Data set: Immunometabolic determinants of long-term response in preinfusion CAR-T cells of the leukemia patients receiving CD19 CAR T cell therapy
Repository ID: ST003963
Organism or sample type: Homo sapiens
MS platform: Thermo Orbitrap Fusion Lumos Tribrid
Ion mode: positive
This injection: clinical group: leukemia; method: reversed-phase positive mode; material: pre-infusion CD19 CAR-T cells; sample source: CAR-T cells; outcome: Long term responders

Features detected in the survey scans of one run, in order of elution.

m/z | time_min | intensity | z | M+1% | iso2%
782.568 | 7.39 | 1.9e5 | 1 | 50 | -
113.071 | 7.41 | 1.0e6 | - | - | -
111.092 | 7.42 | 5.1e5 | - | - | -
115.086 | 7.43 | 4.6e5 | - | - | -
214.253 | 7.43 | 3.1e5 | - | - | -
269.211 | 7.43 | 2.7e5 | - | - | -
128.951 | 7.43 | 2.3e5 | - | - | -
123.080 | 7.43 | 2.2e5 | - | - | -
784.585 | 7.44 | 3.6e5 | 1 | 38 | -
138.066 | 7.44 | 3.1e5 | - | - | -
288.290 | 7.45 | 7.4e5 | 1 | 18 | -
732.554 | 7.45 | 5.9e5 | - | - | -
762.592 | 7.45 | 3.5e5 | - | - | -
731.606 | 7.45 | 3.4e5 | - | - | -
787.604 | 7.45 | 3.0e5 | 1 | 76 | -
343.188 | 7.45 | 2.1e5 | - | - | -
113.964 | 7.46 | 1.3e6 | - | - | -
115.086 | 7.46 | 4.5e5 | - | - | -
230.248 | 7.48 | 2.2e5 | - | - | -
124.092 | 7.49 | 2.2e5 | - | - | -
124.093 | 7.49 | 2.2e5 | - | - | -
126.102 | 7.50 | 6.4e5 | - | - | -
343.296 | 7.51 | 2.1e5 | - | - | -
179.093 | 7.52 | 1.4e6 | 1 | 7 | -
197.103 | 7.52 | 1.3e6 | 1 | 8 | -
123.055 | 7.52 | 1.3e6 | 1 | 8 | -
113.071 | 7.52 | 1.1e6 | - | - | -
131.118 | 7.52 | 1.0e6 | - | - | -
202.109 | 7.52 | 4.3e5 | - | - | -
125.084 | 7.52 | 3.2e5 | - | - | -
178.286 | 7.52 | 3.0e5 | - | - | -
131.081 | 7.52 | 2.4e5 | - | - | -
122.071 | 7.52 | 9.4e5 | - | - | -
121.063 | 7.52 | 3.4e5 | - | - | -
181.109 | 7.52 | 2.6e5 | - | - | -
154.098 | 7.52 | 2.5e5 | - | - | -
126.066 | 7.52 | 2.2e5 | - | - | -
166.097 | 7.52 | 2.2e5 | - | - | -
149.082 | 7.52 | 2.0e5 | - | - | -
113.964 | 7.53 | 8.0e5 | - | - | -
115.086 | 7.53 | 4.0e5 | - | - | -
223.064 | 7.54 | 4.8e5 | - | - | -
158.154 | 7.56 | 1.5e6 | 1 | 10 | -
286.256 | 7.56 | 3.6e5 | - | - | -
126.102 | 7.58 | 1.2e6 | - | - | -
110.071 | 7.58 | 4.1e5 | - | - | -
138.102 | 7.58 | 3.1e5 | - | - | -
150.103 | 7.58 | 2.3e5 | - | - | -
165.113 | 7.58 | 2.2e5 | - | - | -
128.118 | 7.59 | 5.1e5 | - | - | -
122.096 | 7.62 | 1.1e6 | - | - | -
113.964 | 7.62 | 6.6e5 | - | - | -
127.087 | 7.62 | 5.8e5 | - | - | -
111.092 | 7.63 | 1.3e6 | - | - | -
128.118 | 7.63 | 8.0e5 | - | - | -
113.107 | 7.63 | 6.6e5 | - | - | -
112.087 | 7.63 | 5.2e5 | - | - | -
153.114 | 7.63 | 4.9e5 | - | - | -
151.098 | 7.63 | 4.4e5 | - | - | -
128.082 | 7.63 | 3.2e5 | - | - | -
130.097 | 7.63 | 3.2e5 | - | - | -
155.129 | 7.63 | 2.9e5 | - | - | -
109.076 | 7.63 | 2.3e5 | - | - | -
167.129 | 7.63 | 2.2e5 | - | - | -
113.964 | 7.65 | 6.8e5 | - | - | -
125.090 | 7.66 | 9.2e5 | - | - | -
404.207 | 7.68 | 1.3e6 | 1 | 25 | -
302.306 | 7.68 | 1.3e6 | 1 | 18 | -
432.238 | 7.68 | 7.9e5 | 1 | 27 | -
425.136 | 7.68 | 3.4e5 | - | - | -
445.234 | 7.68 | 2.9e5 | - | - | -
105.070 | 7.68 | 2.1e5 | - | - | -
172.170 | 7.68 | 1.8e5 | - | - | -
111.092 | 7.70 | 1.1e6 | - | - | -
776.579 | 7.70 | 2.7e5 | - | - | -
415.212 | 7.71 | 2.8e5 | - | - | -
258.279 | 7.71 | 2.5e5 | - | - | -
437.194 | 7.71 | 2.1e5 | - | - | -
131.118 | 7.72 | 1.1e6 | - | - | -
113.071 | 7.72 | 9.0e5 | - | - | -
124.052 | 7.73 | 1.2e6 | - | - | -
251.183 | 7.75 | 8.3e5 | - | - | -
273.188 | 7.75 | 6.2e5 | 1 | 15 | -
309.186 | 7.75 | 4.1e5 | 1 | 15 | -
313.181 | 7.75 | 3.1e5 | - | - | -
267.196 | 7.75 | 3.0e5 | - | - | -
253.180 | 7.75 | 1.9e5 | - | - | -
307.189 | 7.75 | 1.8e5 | - | - | -
113.964 | 7.76 | 8.0e5 | - | - | -
116.053 | 7.76 | 7.2e5 | - | - | -
139.988 | 7.76 | 5.2e5 | - | - | -
226.123 | 7.76 | 4.8e5 | - | - | -
163.148 | 7.76 | 2.7e5 | - | - | -
140.082 | 7.78 | 1.3e6 | - | - | -
197.103 | 7.78 | 3.6e5 | - | - | -
149.023 | 7.80 | 4.7e5 | - | - | -
177.055 | 7.80 | 2.6e5 | - | - | -
131.118 | 7.82 | 9.9e5 | - | - | -
111.092 | 7.82 | 8.6e5 | - | - | -
316.321 | 7.82 | 8.0e5 | 1 | 20 | -
